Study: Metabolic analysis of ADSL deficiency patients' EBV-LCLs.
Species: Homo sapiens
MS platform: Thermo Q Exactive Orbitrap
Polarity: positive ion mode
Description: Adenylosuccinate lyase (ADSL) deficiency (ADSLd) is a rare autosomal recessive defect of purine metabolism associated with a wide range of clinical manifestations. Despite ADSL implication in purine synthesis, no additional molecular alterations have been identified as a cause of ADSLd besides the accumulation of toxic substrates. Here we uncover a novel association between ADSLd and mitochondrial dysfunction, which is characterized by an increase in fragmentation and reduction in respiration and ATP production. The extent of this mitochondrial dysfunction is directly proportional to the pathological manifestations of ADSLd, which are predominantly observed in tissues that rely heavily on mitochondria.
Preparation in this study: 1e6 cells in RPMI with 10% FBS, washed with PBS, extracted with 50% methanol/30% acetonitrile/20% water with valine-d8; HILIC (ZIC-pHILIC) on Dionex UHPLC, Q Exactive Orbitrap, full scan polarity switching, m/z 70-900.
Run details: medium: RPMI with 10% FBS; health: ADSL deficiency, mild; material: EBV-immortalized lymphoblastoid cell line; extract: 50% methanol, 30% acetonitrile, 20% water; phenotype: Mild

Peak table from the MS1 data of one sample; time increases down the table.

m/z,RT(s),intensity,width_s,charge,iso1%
160.097,107,2.8e5,25,-,-
235.913,107,2.6e5,14,-,-
204.087,107,2.0e5,25,-,-
202.180,107,1.7e5,10,-,-
211.133,107,1.6e5,31,-,-
174.076,107,1.4e5,8,-,-
161.092,107,1.4e5,10,-,-
742.571,107,1.3e5,20,-,-
194.081,107,1.2e5,6,-,-
393.367,109,2.4e5,5,-,-
121.040,109,2.2e5,9,-,-
762.529,109,1.3e5,11,-,-
740.556,109,1.2e5,13,-,-
139.050,110,4.8e5,10,-,-
193.095,110,3.1e5,16,-,-
445.165,110,2.7e5,19,-,-
152.047,110,2.5e5,18,-,-
203.103,110,1.7e5,15,-,-
168.066,110,1.2e5,10,-,-
142.123,110,1.1e5,5,-,-
114.055,110,1.0e5,9,-,-
139.018,111,8.1e5,20,-,-
386.379,111,1.5e5,15,-,-
725.557,111,1.3e5,14,-,-
236.073,112,3.2e5,29,-,-
123.040,112,2.1e5,20,-,-
97.991,112,1.7e5,26,-,-
209.154,112,1.4e5,31,-,-
147.984,112,1.0e5,9,-,-
180.044,114,3.6e5,27,-,-
98.984,114,3.2e5,32,-,-
352.132,114,2.4e5,20,-,-
393.206,114,2.3e5,11,-,-
190.127,114,1.6e5,6,-,-
434.339,114,1.0e5,14,-,-
184.133,114,9.7e4,6,-,-
332.005,115,1.5e5,47,-,-
497.344,115,1.4e5,14,-,-
192.102,115,1.2e5,12,-,-
173.117,115,1.1e5,26,-,-
139.112,115,1.1e5,26,-,-
202.144,115,9.4e4,7,-,-
212.081,116,1.7e5,21,-,-
838.559,116,1.1e5,5,-,-
300.181,116,1.0e5,11,-,-
302.160,116,9.3e4,22,-,-
393.229,116,9.1e4,9,-,-
344.035,117,2.1e5,169,-,-
357.088,117,1.5e5,19,-,-
171.102,117,1.3e5,29,-,-
107.070,117,9.7e4,42,-,-
250.051,119,6.2e5,30,-,-
371.327,119,3.0e5,15,-,-
179.128,119,1.6e5,19,-,-
227.128,119,1.4e5,16,-,-
192.138,119,1.4e5,32,-,-
185.117,119,1.4e5,26,-,-
276.181,119,1.4e5,19,-,-
393.502,119,1.2e5,10,-,-
376.234,119,1.2e5,10,-,-
248.150,119,1.1e5,25,-,-
165.091,119,1.1e5,31,-,-
179.107,119,9.0e4,21,-,-
239.128,119,8.8e4,24,-,-
282.279,120,3.7e5,47,-,-
346.032,120,2.2e5,31,-,-
393.367,120,1.9e5,12,-,-
304.176,120,1.6e5,16,-,-
197.117,120,1.4e5,30,-,-
244.154,120,1.3e5,26,-,-
324.202,120,1.3e5,14,-,-
254.158,120,1.1e5,22,-,-
121.101,120,1.1e5,14,-,-
151.112,120,9.0e4,21,-,-
315.174,121,4.0e5,34,-,-
186.132,121,2.3e5,27,-,-
393.360,121,1.5e5,11,-,-
137.096,121,1.4e5,16,-,-
272.258,121,1.4e5,21,-,-
149.117,121,1.2e5,15,-,-
520.333,121,1.1e5,30,-,-
123.117,121,1.1e5,15,-,-
115.123,121,9.2e4,34,-,-
214.180,122,1.5e5,9,-,-
230.248,122,1.2e5,17,-,-
292.175,122,1.2e5,16,-,-
344.299,124,1.6e5,17,-,-
236.149,124,1.0e5,27,-,-
326.378,125,1.1e5,30,-,-
220.182,125,1.0e5,30,-,-
164.074,125,1.0e5,20,-,-
230.175,125,7.4e4,22,-,-
288.181,125,7.2e4,11,-,-
253.155,126,8.0e5,35,-,-
302.196,126,5.3e5,19,-,-
300.290,126,3.2e5,25,-,-
163.123,126,1.0e5,17,-,-
101.107,126,9.7e4,32,-,-
365.278,126,8.6e4,10,-,-
288.225,126,8.0e4,29,-,-
250.988,127,1.2e5,34,-,-
148.112,127,1.2e5,29,-,-
222.170,127,8.9e4,31,-,-
306.181,127,8.7e4,12,-,-
414.215,127,8.6e4,7,-,-
84.044,129,9.9e4,14,-,-
332.999,130,1.8e5,51,-,-
275.137,130,1.1e5,22,-,-
199.097,130,7.9e4,15,-,-
117.091,131,1.0e5,25,-,-
159.077,131,7.6e4,24,-,-
229.142,131,7.5e4,7,-,-
212.149,132,1.5e5,12,-,-
192.160,132,1.5e5,29,-,-
196.126,132,1.0e5,24,-,-
177.055,132,8.3e4,21,-,-
358.050,132,7.7e4,32,-,-
208.133,134,2.7e5,25,-,-
72.044,134,2.7e5,22,-,-
133.086,134,1.2e5,25,-,-
160.133,134,9.3e4,9,-,-
90.055,134,9.1e4,24,-,-
187.097,135,8.7e4,9,-,-
271.115,135,7.5e4,17,-,-
453.398,135,7.2e4,21,-,-
152.107,136,1.7e5,19,-,-
271.075,137,8.5e5,15,1,12
177.063,137,2.6e5,26,-,-
227.175,137,2.2e5,11,-,-
74.060,137,1.4e5,31,-,-
187.144,137,1.1e5,11,-,-
191.081,137,1.1e5,7,-,-
245.150,137,9.2e4,24,-,-
174.149,137,7.8e4,7,-,-
186.076,137,7.7e4,12,-,-
138.091,139,8.3e5,24,-,-
246.170,139,6.4e5,15,1,20
170.118,139,5.8e5,9,1,12
168.123,139,4.1e5,14,-,-
152.071,139,3.6e5,10,-,-
192.069,139,3.1e5,5,-,-
242.100,139,2.9e5,11,-,-
225.135,139,2.4e5,9,-,-
206.139,139,2.1e5,15,-,-
110.060,139,2.1e5,36,-,-
247.167,139,2.0e5,7,-,-
210.110,139,2.0e5,5,-,-
173.078,139,1.8e5,6,-,-
133.076,139,1.7e5,27,-,-
194.081,139,1.3e5,7,-,-
212.106,139,1.3e5,14,-,-
219.098,139,1.2e5,24,-,-
174.055,139,1.2e5,11,-,-
318.900,139,9.6e4,20,-,-
162.113,139,8.2e4,10,-,-
260.186,139,7.6e4,9,-,-
234.918,140,4.0e5,29,-,-
168.946,140,3.9e5,30,-,-
139.018,140,3.3e5,6,-,-
124.076,140,1.6e5,24,-,-
256.059,140,1.2e5,30,-,-
219.142,140,1.2e5,29,-,-
198.087,140,1.1e5,9,-,-
208.154,140,1.0e5,40,-,-
123.050,140,9.8e4,14,-,-
123.041,140,8.8e4,10,-,-
274.910,141,1.7e5,19,-,-
296.052,141,1.1e5,14,-,-
296.918,142,1.2e5,20,-,-
144.928,145,1.7e5,107,-,-
98.984,146,2.4e5,6,-,-
383.218,147,2.0e5,34,-,-
276.196,147,1.9e5,142,-,-
190.957,147,1.3e5,13,-,-
409.372,147,7.7e4,14,-,-
496.421,149,1.6e5,142,-,-
781.636,149,8.9e4,8,-,-
425.367,149,7.5e4,15,-,-
482.405,150,3.6e5,79,-,-
365.207,150,1.0e5,26,-,-
405.200,151,5.8e5,82,1,24
95.024,151,1.2e5,34,-,-
537.166,151,8.5e4,22,-,-
434.313,152,6.3e5,15,-,-
400.244,152,6.2e5,15,1,23
251.185,152,5.5e5,74,-,-
244.191,152,5.3e5,7,-,-
123.092,152,4.7e5,11,-,-
394.353,152,4.5e5,122,1,28
240.171,152,4.4e5,6,-,-
461.349,152,4.4e5,9,-,-
344.228,152,4.1e5,18,-,-
332.185,152,4.1e5,248,-,-
215.125,152,3.7e5,14,-,-
125.107,152,3.6e5,16,-,-
237.911,152,3.2e5,11,-,-
205.108,152,3.1e5,15,-,-
102.128,152,3.1e5,56,-,-
350.326,152,3.0e5,49,-,-
452.395,152,2.8e5,41,-,-
273.167,152,2.4e5,15,-,-
335.158,152,2.3e5,25,-,-
229.141,152,2.2e5,11,-,-
364.342,152,1.7e5,63,-,-
198.185,152,1.7e5,23,-,-
780.634,152,1.6e5,15,-,-
210.170,152,1.6e5,24,-,-
224.186,152,1.5e5,16,-,-
439.382,152,1.5e5,34,-,-
336.311,152,1.4e5,36,-,-
237.170,152,1.4e5,24,-,-
272.186,152,1.3e5,33,-,-
223.169,152,1.3e5,18,-,-
264.159,152,1.1e5,65,-,-
300.181,152,8.6e4,16,-,-
151.123,154,7.8e5,9,-,-
256.166,154,6.2e5,9,-,-
522.356,154,6.0e5,6,-,-
313.176,154,5.9e5,13,-,-
249.135,154,5.0e5,26,-,-
270.181,154,4.7e5,7,-,-
226.180,154,4.5e5,8,-,-
227.175,154,4.4e5,5,-,-
272.150,154,4.3e5,13,-,-
151.032,154,4.2e5,9,-,-
193.134,154,3.9e5,7,-,-
208.108,154,3.6e5,15,-,-
388.254,154,3.6e5,16,-,-
191.082,154,3.5e5,8,-,-
138.066,154,3.4e5,241,-,-
271.166,154,3.3e5,35,-,-
466.329,154,3.3e5,5,-,-
262.144,154,3.2e5,6,-,-
221.170,154,3.2e5,5,-,-
380.337,154,3.1e5,20,-,-
408.368,154,3.0e5,43,-,-
131.118,154,2.8e5,5,-,-
149.071,154,2.8e5,8,-,-
295.166,154,2.8e5,14,-,-
434.339,154,2.5e5,5,-,-
183.102,154,2.5e5,8,-,-
337.177,154,2.4e5,8,-,-
354.285,154,2.3e5,45,-,-
156.138,154,2.3e5,14,-,-
208.119,154,2.2e5,10,-,-
128.107,154,2.1e5,14,-,-
98.984,154,2.1e5,10,-,-
147.055,154,1.9e5,6,-,-
254.139,154,1.9e5,13,-,-
296.150,154,1.9e5,11,-,-
330.203,154,1.8e5,11,-,-
272.258,154,1.7e5,9,-,-
195.113,154,1.6e5,10,-,-
256.154,154,1.5e5,9,-,-
273.134,154,1.5e5,14,-,-
288.144,154,1.5e5,6,-,-
244.118,154,1.4e5,22,-,-
338.161,154,1.4e5,16,-,-
182.118,154,1.4e5,14,-,-
169.134,154,1.4e5,16,-,-
251.175,154,1.3e5,15,-,-
162.128,154,1.3e5,27,-,-
286.201,154,1.3e5,36,-,-
483.409,154,1.3e5,38,-,-
285.290,154,1.2e5,6,-,-
155.118,154,1.2e5,15,-,-
240.159,154,1.1e5,13,-,-
260.149,154,1.1e5,11,-,-
194.129,154,1.1e5,32,-,-
209.092,154,1.0e5,11,-,-
105.954,154,9.7e4,39,-,-
283.154,154,9.3e4,5,-,-
130.065,154,8.7e4,15,-,-
242.139,154,8.1e4,10,-,-
122.097,155,9.1e5,5,-,-
306.181,155,7.9e5,5,-,-
174.055,155,7.3e5,5,-,-
524.371,155,6.7e5,5,-,-
142.123,155,6.6e5,6,-,-
214.253,155,6.3e5,5,-,-
127.087,155,6.2e5,5,-,-
228.123,155,6.0e5,6,-,-
192.069,155,6.0e5,5,-,-
482.324,155,5.9e5,6,-,-
206.140,155,5.6e5,6,-,-
171.149,155,5.3e5,302,-,-
371.327,155,5.2e5,5,-,-
314.180,155,4.9e5,5,-,-
198.113,155,4.9e5,6,-,-
280.165,155,4.5e5,8,-,-
356.218,155,4.5e5,4,-,-
184.133,155,4.4e5,6,-,-
438.298,155,4.1e5,5,-,-
198.149,155,4.0e5,5,-,-
237.123,155,3.8e5,5,-,-
173.092,155,3.7e5,6,-,-
252.159,155,3.7e5,5,-,-
142.086,155,3.5e5,53,-,-
302.305,155,3.2e5,5,-,-
154.086,155,3.0e5,5,-,-
96.044,155,2.9e5,5,-,-
186.112,155,2.8e5,8,-,-
169.097,155,2.6e5,5,-,-
134.081,155,2.6e5,13,-,-
217.118,155,2.5e5,30,-,-
212.128,155,2.4e5,5,-,-
342.202,155,2.4e5,9,-,-
191.093,155,2.3e5,14,-,-
98.071,155,2.3e5,8,-,-
226.144,155,2.3e5,8,-,-
148.087,155,2.3e5,20,-,-
601.334,155,2.1e5,6,-,-
258.170,155,2.1e5,6,-,-
246.134,155,2.1e5,9,-,-
184.097,155,2.1e5,9,-,-
153.091,155,1.9e5,5,-,-
107.060,155,1.9e5,13,-,-
312.192,155,1.6e5,6,-,-
240.123,155,1.6e5,4,-,-
540.447,155,1.5e5,30,-,-
109.076,155,1.5e5,21,-,-
112.076,155,1.5e5,9,-,-
183.113,155,1.5e5,6,-,-
251.139,155,1.4e5,9,-,-
235.154,155,1.4e5,15,-,-
318.155,155,1.4e5,4,-,-
243.134,155,1.4e5,9,-,-
245.150,155,1.3e5,15,-,-
89.060,155,1.3e5,11,-,-
201.123,155,1.3e5,13,-,-
214.107,155,1.2e5,8,-,-
264.144,155,7.6e4,23,-,-
130.086,156,9.2e5,6,-,-
86.060,156,7.8e5,49,-,-
215.139,156,7.2e5,5,-,-
146.060,156,6.9e5,5,-,-
456.126,156,6.1e5,4,-,-
82.053,156,5.4e5,258,-,-
203.139,156,4.7e5,5,-,-
140.071,156,4.6e5,6,-,-
97.040,156,4.1e5,268,-,-
158.081,156,4.0e5,19,-,-
147.076,156,4.0e5,4,-,-
368.425,156,3.6e5,6,-,-
232.118,156,3.3e5,6,-,-
155.082,156,3.0e5,8,-,-
112.087,156,2.9e5,112,-,-
259.129,156,2.8e5,5,-,-
217.155,156,2.8e5,6,-,-
157.097,156,2.5e5,10,-,-
80.050,156,2.5e5,24,-,-
200.128,156,2.4e5,8,-,-
111.055,156,2.3e5,203,-,-
218.102,156,2.2e5,6,-,-
110.071,156,2.1e5,10,-,-
138.055,156,1.9e5,39,-,-
226.107,156,1.8e5,8,-,-
258.134,156,1.8e5,4,-,-
211.108,156,1.7e5,8,-,-
340.394,156,1.6e5,8,-,-
227.139,156,1.6e5,13,-,-
185.092,156,1.6e5,98,-,-
219.134,156,1.6e5,6,-,-
156.102,157,5.1e5,10,-,-
174.112,157,4.1e5,15,-,-
99.055,157,3.6e5,287,-,-
140.082,157,3.1e5,6,-,-
203.103,157,2.1e5,16,-,-
135.102,157,1.9e5,269,-,-
126.066,159,6.0e5,8,-,-
196.096,159,1.9e5,11,-,-
250.093,159,1.3e5,6,-,-
131.082,159,1.1e5,8,-,-
169.061,159,9.9e4,16,-,-
129.139,159,7.2e4,23,-,-
139.018,160,3.0e5,13,-,-
206.118,160,1.3e5,10,-,-
206.102,160,8.6e4,14,-,-
529.357,160,7.4e4,9,-,-
134.060,161,2.1e5,10,-,-
360.362,161,1.3e5,9,-,-
176.092,163,3.8e5,16,-,-
312.362,163,1.3e5,16,-,-
107.070,163,9.5e4,48,-,-
151.087,163,8.6e4,10,-,-
157.170,164,5.4e5,226,-,-
186.124,164,1.6e5,43,-,-
147.055,164,7.6e4,6,-,-
434.313,165,3.0e5,10,-,-
273.167,165,2.5e5,8,-,-
212.084,165,1.4e5,25,-,-
395.356,165,7.8e4,32,-,-
332.331,166,5.1e5,20,1,23
128.071,166,3.6e5,50,-,-
244.154,166,3.3e5,11,-,-
430.389,166,3.0e5,20,1,25
212.087,166,1.4e5,16,-,-
252.109,166,1.3e5,9,-,-
212.128,166,1.0e5,10,-,-
229.141,166,9.5e4,8,-,-
